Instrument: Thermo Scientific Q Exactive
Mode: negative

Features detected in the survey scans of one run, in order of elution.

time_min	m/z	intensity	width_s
17.19	141.071	8.4e4	4
17.19	155.064	7.3e4	7
17.19	95.011	5.8e4	4
17.19	97.001	5.4e4	4
17.20	140.963	1.0e5	4
17.20	154.940	9.3e4	7
17.20	196.904	9.1e4	56
17.21	94.951	8.6e4	10
17.21	96.939	6.8e4	12
17.21	194.819	5.6e4	9
17.21	350.860	3.4e4	49
17.22	348.912	5.0e4	84
17.26	247.990	4.2e4	79
17.28	141.070	1.0e5	7
17.28	155.063	1.0e5	3
17.28	97.000	6.7e4	24
17.32	95.010	8.5e4	6
17.33	271.228	5.3e4	4
17.34	124.052	1.3e5	4
17.34	269.212	8.5e4	3
17.34	135.051	7.8e4	3
17.34	131.091	5.5e4	4
17.34	158.082	3.8e4	4
17.35	92.034	1.2e5	2
17.35	116.035	1.2e5	2
17.35	164.072	7.8e4	4
17.35	90.028	7.6e4	2
17.35	130.051	7.3e4	4
17.35	77.015	6.7e4	4
17.35	96.939	6.7e4	10
17.35	390.294	6.0e4	6
17.35	299.201	5.8e4	4
17.35	144.067	5.5e4	7
17.35	197.012	3.9e4	6
17.35	127.997	3.1e4	4
17.38	76.970	3.3e5	22
17.38	138.971	9.9e4	143
17.38	141.071	9.2e4	16
17.44	237.950	1.6e5	87
17.44	95.010	9.1e4	4
